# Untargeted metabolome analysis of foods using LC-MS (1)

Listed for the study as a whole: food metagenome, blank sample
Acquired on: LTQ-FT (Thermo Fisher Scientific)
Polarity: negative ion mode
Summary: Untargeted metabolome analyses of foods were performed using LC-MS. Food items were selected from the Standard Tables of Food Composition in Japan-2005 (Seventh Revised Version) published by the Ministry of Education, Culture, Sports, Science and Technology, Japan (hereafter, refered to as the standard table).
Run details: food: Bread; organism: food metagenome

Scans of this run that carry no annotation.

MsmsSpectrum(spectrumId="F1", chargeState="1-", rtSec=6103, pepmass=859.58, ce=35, mz=np.array([241.25, 279.25, 281.37, 283.05, 407.30, 415.57, 417.39, 419.42, 435.12, 571.52, 577.57, 579.27, 581.32, 597.41, 605.40, 787.97, 801.57, 802.79, 815.34, 816.15, 823.66, 841.84]), int=np.array([80, 472, 999, 173, 94, 347, 882, 62, 104, 136, 188, 888, 92, 496, 182, 160, 221, 66, 80, 151, 779, 293]))

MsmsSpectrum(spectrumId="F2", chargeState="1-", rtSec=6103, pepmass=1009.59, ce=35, mz=np.array([295.39, 311.38, 313.39, 397.18, 398.26, 399.27, 415.29, 416.47, 575.50, 677.13, 678.30, 679.39, 691.39, 692.63, 693.35, 711.26, 953.52, 970.66, 971.53, 972.71, 973.48]), int=np.array([41, 49, 218, 311, 38, 28, 135, 20, 42, 135, 39, 21, 37, 42, 287, 117, 23, 41, 51, 145, 999]))

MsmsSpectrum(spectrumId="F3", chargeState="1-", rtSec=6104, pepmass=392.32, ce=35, mz=np.array([129.99, 348.39]), int=np.array([999, 119]))

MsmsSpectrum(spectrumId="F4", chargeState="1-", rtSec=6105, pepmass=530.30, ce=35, mz=np.array([480.33]), int=np.array([999]))

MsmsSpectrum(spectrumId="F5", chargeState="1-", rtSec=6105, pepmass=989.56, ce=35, mz=np.array([277.40, 287.17, 293.52, 295.36, 379.14, 397.26, 415.35, 512.86, 555.24, 603.38, 657.21, 674.60, 675.30, 693.15, 693.75, 813.24, 944.44, 945.30, 952.73, 953.34, 954.04, 970.93]), int=np.array([136, 40, 27, 621, 155, 836, 386, 39, 107, 36, 184, 56, 999, 300, 75, 25, 25, 32, 41, 691, 42, 26]))

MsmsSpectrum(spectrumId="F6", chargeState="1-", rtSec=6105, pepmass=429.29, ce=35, mz=np.array([168.98, 175.92, 197.09, 211.30, 231.15, 255.35, 256.33, 273.23, 275.20, 281.26, 322.19, 340.34, 346.20, 368.27, 369.39, 372.51, 383.42, 392.54, 397.16, 407.71, 411.82, 412.44]), int=np.array([220, 180, 154, 371, 309, 227, 245, 147, 187, 180, 447, 574, 145, 312, 196, 705, 326, 353, 194, 470, 584, 999]))

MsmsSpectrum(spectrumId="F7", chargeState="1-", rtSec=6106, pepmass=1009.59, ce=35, mz=np.array([295.19, 311.25, 312.50, 313.27, 397.10, 415.29, 575.83, 659.69, 677.13, 691.06, 691.79, 693.28, 709.47, 711.39, 971.22, 972.66, 973.39, 990.62]), int=np.array([29, 73, 36, 200, 394, 129, 29, 23, 93, 32, 35, 363, 24, 156, 172, 223, 999, 26]))

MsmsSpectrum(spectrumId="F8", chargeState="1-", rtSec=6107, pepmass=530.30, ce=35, mz=np.array([480.31]), int=np.array([999]))

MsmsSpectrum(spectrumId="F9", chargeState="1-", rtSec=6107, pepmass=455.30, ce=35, mz=np.array([193.14, 200.82, 201.99, 202.91, 206.12, 281.38, 375.54, 392.45, 393.40, 395.45, 408.32, 409.41, 410.91, 411.56, 419.36, 425.47, 426.46, 427.35, 436.33, 437.41, 439.32, 440.44]), int=np.array([133, 238, 87, 44, 44, 174, 43, 34, 50, 141, 999, 187, 97, 79, 210, 44, 78, 79, 166, 154, 49, 85]))

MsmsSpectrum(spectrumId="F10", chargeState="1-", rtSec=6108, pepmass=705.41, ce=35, mz=np.array([247.09, 265.24, 283.42, 430.98, 457.29, 513.36, 531.33, 604.59, 605.22, 687.82]), int=np.array([137, 37, 999, 87, 43, 22, 109, 37, 83, 21]))

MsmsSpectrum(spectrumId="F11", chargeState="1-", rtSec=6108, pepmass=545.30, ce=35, mz=np.array([425.24, 481.01, 484.60, 485.31, 509.38, 527.36]), int=np.array([999, 57, 50, 110, 21, 30]))

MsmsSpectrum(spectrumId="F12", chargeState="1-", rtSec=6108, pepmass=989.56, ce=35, mz=np.array([277.26, 287.08, 295.28, 325.42, 336.61, 379.15, 397.25, 415.18, 416.66, 555.44, 657.23, 675.23, 693.28, 696.28, 809.20, 880.98, 953.19, 971.84]), int=np.array([43, 26, 598, 28, 22, 164, 875, 221, 27, 26, 185, 999, 172, 25, 26, 32, 852, 23]))

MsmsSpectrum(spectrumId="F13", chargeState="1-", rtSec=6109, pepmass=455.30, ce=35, mz=np.array([193.09, 200.86, 201.86, 202.89, 206.07, 281.44, 353.60, 377.61, 392.96, 397.20, 408.28, 409.45, 410.46, 411.33, 412.43, 419.35, 426.40, 427.42, 436.22, 437.30, 439.29, 440.36]), int=np.array([65, 462, 115, 34, 42, 205, 130, 69, 53, 41, 999, 315, 138, 283, 53, 194, 55, 91, 59, 355, 75, 75]))

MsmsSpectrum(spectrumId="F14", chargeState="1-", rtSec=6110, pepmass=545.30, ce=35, mz=np.array([255.23, 425.26, 485.09]), int=np.array([27, 999, 104]))

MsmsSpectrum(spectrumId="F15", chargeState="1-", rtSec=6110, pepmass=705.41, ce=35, mz=np.array([247.08, 265.16, 283.29, 431.08, 457.20, 513.09, 531.17, 604.59, 605.19]), int=np.array([130, 46, 999, 99, 61, 48, 106, 22, 101]))

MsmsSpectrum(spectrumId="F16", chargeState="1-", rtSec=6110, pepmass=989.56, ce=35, mz=np.array([295.22, 378.57, 379.24, 397.13, 415.24, 480.68, 513.16, 555.26, 565.48, 653.63, 657.22, 671.11, 673.55, 675.25, 693.27, 726.78, 732.51, 789.22, 799.23, 930.01, 953.19, 970.88]), int=np.array([589, 105, 129, 977, 405, 53, 28, 34, 30, 34, 201, 32, 44, 732, 248, 33, 54, 60, 42, 71, 999, 29]))

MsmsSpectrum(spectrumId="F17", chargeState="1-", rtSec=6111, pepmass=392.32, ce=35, mz=np.array([129.98, 131.02, 348.43, 349.49]), int=np.array([999, 147, 140, 117]))

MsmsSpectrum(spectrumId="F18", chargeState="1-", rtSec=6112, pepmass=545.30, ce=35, mz=np.array([255.25, 425.33, 485.07]), int=np.array([21, 999, 94]))

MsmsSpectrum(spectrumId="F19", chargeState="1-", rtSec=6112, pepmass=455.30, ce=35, mz=np.array([165.14, 193.05, 200.94, 201.83, 281.36, 297.80, 367.58, 391.85, 407.42, 408.33, 409.29, 410.57, 411.55, 419.26, 426.73, 427.55, 436.26, 437.24, 438.72, 439.36, 440.31, 449.14]), int=np.array([38, 35, 301, 66, 328, 40, 29, 30, 64, 999, 224, 105, 59, 121, 108, 47, 100, 153, 36, 65, 28, 35]))

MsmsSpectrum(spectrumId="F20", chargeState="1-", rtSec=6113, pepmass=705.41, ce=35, mz=np.array([247.12, 265.09, 283.31, 431.00, 457.32, 513.30, 531.33, 605.00]), int=np.array([101, 44, 999, 63, 42, 34, 124, 130]))

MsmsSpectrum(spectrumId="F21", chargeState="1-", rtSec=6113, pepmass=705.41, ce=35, mz=np.array([247.11, 265.06, 283.29, 284.26, 431.00, 457.20, 513.26, 531.21, 605.04, 606.14]), int=np.array([118, 46, 999, 111, 114, 41, 44, 102, 146, 23]))

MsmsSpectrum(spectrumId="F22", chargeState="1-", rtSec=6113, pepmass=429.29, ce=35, mz=np.array([172.99, 213.23, 255.26, 258.72, 270.24, 279.04, 283.20, 301.44, 303.29, 339.30, 341.36, 343.17, 344.33, 345.25, 354.47, 355.38, 357.44, 369.39, 371.26, 385.41, 401.21, 411.26]), int=np.array([81, 116, 141, 90, 108, 117, 132, 92, 80, 480, 411, 120, 201, 151, 206, 88, 232, 315, 95, 610, 90, 999]))

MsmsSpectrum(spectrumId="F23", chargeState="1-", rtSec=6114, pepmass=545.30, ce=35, mz=np.array([255.25, 256.31, 425.28, 426.30, 485.01, 486.19, 527.42]), int=np.array([22, 42, 999, 923, 199, 67, 54]))

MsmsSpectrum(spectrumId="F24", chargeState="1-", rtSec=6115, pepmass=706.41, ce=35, mz=np.array([247.09, 265.10, 283.31, 284.25, 431.00, 457.15, 513.25, 531.27, 605.02]), int=np.array([127, 44, 999, 89, 89, 49, 47, 112, 167]))

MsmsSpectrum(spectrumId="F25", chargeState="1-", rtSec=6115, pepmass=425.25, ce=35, mz=np.array([255.21]), int=np.array([999]))

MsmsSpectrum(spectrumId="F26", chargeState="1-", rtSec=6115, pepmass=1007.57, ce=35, mz=np.array([295.25, 309.28, 311.21, 379.06, 397.25, 415.25, 635.60, 659.23, 671.52, 673.44, 675.05, 677.31, 679.21, 689.21, 691.36, 693.02, 709.28, 953.44, 969.50, 970.81, 971.51, 989.16]), int=np.array([500, 179, 173, 151, 997, 347, 61, 112, 157, 88, 358, 381, 69, 126, 591, 232, 293, 134, 303, 368, 999, 137]))

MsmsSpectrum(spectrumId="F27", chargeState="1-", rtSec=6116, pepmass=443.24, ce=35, mz=np.array([165.00, 203.08, 204.06, 241.27, 255.39, 293.07, 312.28, 313.33, 314.14, 337.17, 339.43, 355.50, 369.25, 387.37, 388.23, 389.42, 398.34, 399.49, 406.67, 407.47, 424.52, 425.31]), int=np.array([91, 999, 666, 131, 127, 209, 201, 673, 131, 121, 123, 157, 93, 709, 112, 121, 319, 414, 143, 408, 448, 348]))

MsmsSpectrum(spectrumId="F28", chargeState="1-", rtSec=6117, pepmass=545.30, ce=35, mz=np.array([255.28, 425.25, 426.26, 482.11, 485.17, 486.23, 527.45, 528.46]), int=np.array([45, 709, 999, 34, 148, 114, 72, 34]))

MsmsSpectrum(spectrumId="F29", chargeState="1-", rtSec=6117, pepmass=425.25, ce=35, mz=np.array([255.23]), int=np.array([999]))

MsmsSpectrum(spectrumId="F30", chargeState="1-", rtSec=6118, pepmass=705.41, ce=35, mz=np.array([247.11, 265.15, 283.30, 284.31, 431.02, 457.19, 513.21, 531.26, 605.02, 605.88]), int=np.array([111, 52, 999, 133, 101, 36, 44, 124, 154, 26]))
